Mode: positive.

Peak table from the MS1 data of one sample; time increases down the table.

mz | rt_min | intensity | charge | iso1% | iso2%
572.423 | 13.13 | 4.0e1 | - | - | -
366.323 | 13.14 | 3.5e1 | - | - | -
410.341 | 13.15 | 4.6e1 | - | - | -
614.468 | 13.16 | 3.9e1 | - | - | -
482.391 | 13.16 | 3.5e1 | - | - | -
468.372 | 13.17 | 4.7e1 | - | - | -
149.955 | 13.17 | 3.7e1 | - | - | -
528.391 | 13.17 | 5.7e1 | - | - | -
182.965 | 13.18 | 7.9e1 | - | - | -
498.395 | 13.18 | 3.6e1 | - | - | -
526.419 | 13.18 | 3.4e1 | - | - | -
440.346 | 13.22 | 5.4e1 | - | - | -
165.983 | 13.22 | 4.1e1 | - | - | -
424.352 | 13.23 | 4.8e1 | - | - | -
141.983 | 13.23 | 4.5e1 | - | - | -
335.273 | 13.23 | 3.4e1 | - | - | -
380.320 | 13.23 | 3.3e1 | - | - | -
468.366 | 13.24 | 3.6e1 | - | - | -
454.361 | 13.25 | 4.4e1 | - | - | -
143.961 | 13.26 | 5.6e1 | - | - | -
658.483 | 13.26 | 3.9e1 | - | - | -
570.445 | 13.27 | 4.2e1 | - | - | -
614.458 | 13.27 | 3.9e1 | - | - | -
528.398 | 13.28 | 5.2e1 | - | - | -
366.315 | 13.28 | 4.4e1 | - | - | -
498.386 | 13.33 | 4.2e1 | - | - | -
113.965 | 13.34 | 4.1e1 | - | - | -
454.369 | 13.34 | 3.3e1 | - | - | -
482.379 | 13.34 | 4.1e1 | - | - | -
484.372 | 13.38 | 5.7e1 | - | - | -
396.330 | 13.38 | 5.1e1 | - | - | -
186.980 | 13.39 | 5.6e1 | - | - | -
165.985 | 13.39 | 3.5e1 | - | - | -
526.416 | 13.40 | 5.0e1 | - | - | -
512.390 | 13.40 | 3.8e1 | - | - | -
790.551 | 13.42 | 3.9e1 | - | - | -
528.392 | 13.45 | 5.8e1 | - | - | -
468.357 | 13.45 | 3.4e1 | - | - | -
141.981 | 13.46 | 5.2e1 | - | - | -
746.530 | 13.46 | 4.4e1 | - | - | -
482.398 | 13.46 | 4.1e1 | - | - | -
141.958 | 13.47 | 3.8e1 | - | - | -
335.271 | 13.47 | 3.8e1 | - | - | -
182.961 | 13.50 | 8.2e1 | - | - | -
484.365 | 13.50 | 6.1e1 | - | - | -
424.359 | 13.50 | 5.2e1 | - | - | -
396.335 | 13.50 | 4.2e1 | - | - | -
438.365 | 13.50 | 4.1e1 | - | - | -
454.369 | 13.50 | 3.9e1 | - | - | -
614.464 | 13.51 | 5.0e1 | - | - | -
158.002 | 13.51 | 4.3e1 | - | - | -
141.957 | 13.55 | 3.6e1 | - | - | -
410.349 | 13.56 | 6.0e1 | - | - | -
424.366 | 13.56 | 4.9e1 | - | - | -
614.456 | 13.56 | 4.8e1 | - | - | -
145.957 | 13.56 | 3.4e1 | - | - | -
149.952 | 13.56 | 3.4e1 | - | - | -
438.374 | 13.57 | 4.2e1 | - | - | -
154.966 | 13.58 | 4.1e1 | - | - | -
102.126 | 13.58 | 3.5e1 | - | - | -
484.370 | 13.59 | 7.1e1 | - | - | -
454.360 | 13.59 | 4.4e1 | - | - | -
366.310 | 13.59 | 3.6e1 | - | - | -
141.981 | 13.60 | 5.8e1 | - | - | -
556.421 | 13.60 | 3.6e1 | - | - | -
658.482 | 13.62 | 7.0e1 | - | - | -
572.417 | 13.63 | 4.2e1 | - | - | -
186.978 | 13.64 | 7.1e1 | 1 | 23 | -
570.443 | 13.64 | 5.7e1 | 1 | 48 | -
658.492 | 13.65 | 7.2e1 | - | - | -
556.430 | 13.65 | 3.6e1 | - | - | -
454.366 | 13.67 | 4.8e1 | - | - | -
484.377 | 13.67 | 6.5e1 | - | - | -
512.396 | 13.68 | 4.1e1 | - | - | -
542.409 | 13.68 | 3.5e1 | - | - | -
659.499 | 13.69 | 3.4e1 | - | - | -
186.974 | 13.70 | 7.7e1 | - | - | -
639.262 | 13.71 | 5.7e1 | - | - | -
438.371 | 13.71 | 5.5e1 | - | - | -
243.885 | 13.71 | 3.7e1 | - | - | -
512.388 | 13.72 | 5.0e1 | - | - | -
158.003 | 13.72 | 4.0e1 | - | - | -
186.978 | 13.73 | 7.3e1 | - | - | -
394.335 | 13.74 | 3.9e1 | - | - | -
659.482 | 13.75 | 3.9e1 | - | - | -
424.364 | 13.78 | 6.0e1 | - | - | -
878.597 | 13.79 | 3.6e1 | - | - | -
165.983 | 13.79 | 3.3e1 | - | - | -
396.334 | 13.80 | 4.4e1 | - | - | -
141.956 | 13.80 | 3.5e1 | - | - | -
878.605 | 13.80 | 3.3e1 | - | - | -
482.394 | 13.81 | 6.9e1 | - | - | -
102.127 | 13.82 | 3.6e1 | - | - | -
528.393 | 13.83 | 5.6e1 | - | - | -
615.467 | 13.83 | 5.0e1 | - | - | -
584.460 | 13.83 | 3.3e1 | - | - | -
791.562 | 13.84 | 4.2e1 | - | - | -
408.345 | 13.84 | 3.8e1 | - | - | -
149.953 | 13.84 | 3.6e1 | - | - | -
394.332 | 13.84 | 3.4e1 | - | - | -
747.543 | 13.85 | 3.5e1 | - | - | -
156.993 | 13.85 | 3.5e1 | - | - | -
615.459 | 13.85 | 3.4e1 | - | - | -
440.352 | 13.87 | 6.5e1 | - | - | -
834.583 | 13.87 | 5.9e1 | 1 | 53 | -
154.967 | 13.87 | 3.8e1 | - | - | -
412.374 | 13.87 | 3.5e1 | - | - | -
484.365 | 13.88 | 7.4e1 | - | - | -
408.357 | 13.89 | 4.1e1 | - | - | -
427.375 | 13.89 | 3.5e1 | - | - | -
438.380 | 13.89 | 6.8e1 | - | - | -
528.402 | 13.89 | 5.9e1 | - | - | -
747.530 | 13.89 | 4.3e1 | 1 | 36 | -
450.397 | 13.89 | 3.5e1 | - | - | -
141.958 | 13.91 | 4.0e1 | - | - | -
628.470 | 13.91 | 3.5e1 | - | - | -
141.983 | 13.92 | 7.1e1 | - | - | -
746.534 | 13.93 | 9.7e1 | - | - | -
408.350 | 13.93 | 5.1e1 | - | - | -
366.311 | 13.94 | 4.3e1 | - | - | -
498.380 | 13.94 | 4.2e1 | - | - | -
702.510 | 13.94 | 1.2e2 | - | - | -
790.557 | 13.94 | 8.8e1 | - | - | -
153.955 | 13.94 | 3.8e1 | - | - | -
154.970 | 13.95 | 3.6e1 | - | - | -
243.881 | 13.97 | 4.5e1 | - | - | -
142.991 | 13.97 | 4.1e1 | - | - | -
335.267 | 13.97 | 3.6e1 | - | - | -
158.004 | 13.97 | 3.5e1 | - | - | -
834.571 | 13.98 | 5.3e1 | - | - | -
746.530 | 13.99 | 9.6e1 | 1 | 49 | -
616.456 | 14.00 | 4.5e1 | - | - | -
396.338 | 14.00 | 4.2e1 | - | - | -
703.512 | 14.00 | 5.7e1 | - | - | -
468.377 | 14.00 | 4.9e1 | - | - | -
572.425 | 14.01 | 5.7e1 | - | - | -
408.356 | 14.02 | 5.4e1 | - | - | -
186.982 | 14.02 | 5.3e1 | - | - | -
436.386 | 14.02 | 4.3e1 | - | - | -
465.391 | 14.02 | 4.3e1 | - | - | -
380.322 | 14.02 | 3.8e1 | - | - | -
412.383 | 14.02 | 3.4e1 | - | - | -
527.416 | 14.03 | 4.6e1 | - | - | -
426.399 | 14.03 | 3.6e1 | - | - | -
427.377 | 14.04 | 3.8e1 | - | - | -
158.964 | 14.04 | 3.8e1 | - | - | -
487.353 | 14.05 | 3.4e1 | - | - | -
241.883 | 14.05 | 3.3e1 | - | - | -
658.487 | 14.05 | 1.2e2 | 1 | 43 | -
424.371 | 14.06 | 8.2e1 | - | - | -
484.367 | 14.06 | 7.1e1 | - | - | -
438.380 | 14.07 | 9.6e1 | - | - | -
478.419 | 14.07 | 3.8e1 | - | - | -
335.273 | 14.08 | 3.5e1 | - | - | -
672.501 | 14.09 | 4.1e1 | - | - | -
427.382 | 14.09 | 3.7e1 | - | - | -
410.351 | 14.10 | 8.0e1 | - | - | -
662.205 | 14.10 | 4.9e1 | - | - | -
145.956 | 14.10 | 3.9e1 | - | - | -
476.411 | 14.10 | 3.6e1 | - | - | -
571.445 | 14.10 | 5.3e1 | - | - | -
422.363 | 14.10 | 5.1e1 | - | - | -
115.965 | 14.10 | 4.8e1 | - | - | -
628.485 | 14.10 | 4.8e1 | - | - | -
498.386 | 14.10 | 4.6e1 | - | - | -
284.909 | 14.10 | 3.9e1 | - | - | -
573.448 | 14.10 | 3.4e1 | - | - | -
186.977 | 14.11 | 7.8e1 | - | - | -
436.382 | 14.11 | 5.3e1 | - | - | -
448.382 | 14.11 | 3.6e1 | - | - | -
659.495 | 14.13 | 5.3e1 | - | - | -
540.419 | 14.13 | 4.4e1 | - | - | -
672.492 | 14.13 | 4.1e1 | - | - | -
747.526 | 14.13 | 3.7e1 | - | - | -
564.528 | 14.13 | 3.4e1 | - | - | -
678.232 | 14.13 | 3.3e1 | - | - | -
452.395 | 14.14 | 1.0e2 | - | - | -
464.407 | 14.14 | 5.7e1 | - | - | -
141.958 | 14.14 | 4.9e1 | - | - | -
512.398 | 14.14 | 4.1e1 | - | - | -
716.528 | 14.14 | 3.7e1 | - | - | -
440.346 | 14.15 | 6.6e1 | - | - | -
572.431 | 14.15 | 5.6e1 | - | - | -
426.396 | 14.15 | 5.3e1 | - | - | -
662.205 | 14.15 | 4.0e1 | - | - | -
616.449 | 14.15 | 3.6e1 | - | - | -
584.457 | 14.16 | 4.6e1 | - | - | -
527.424 | 14.16 | 4.4e1 | - | - | -
528.397 | 14.16 | 6.4e1 | - | - | -
451.388 | 14.16 | 3.9e1 | - | - | -
141.984 | 14.17 | 7.1e1 | - | - | -
158.960 | 14.17 | 3.8e1 | - | - | -
661.207 | 14.18 | 8.7e1 | - | - | -
496.411 | 14.18 | 6.8e1 | - | - | -
540.429 | 14.18 | 5.4e1 | - | - | -
396.330 | 14.18 | 5.2e1 | - | - | -
284.907 | 14.18 | 4.2e1 | - | - | -
443.327 | 14.18 | 4.0e1 | - | - | -
394.336 | 14.18 | 3.9e1 | - | - | -
570.439 | 14.19 | 1.4e2 | - | - | -
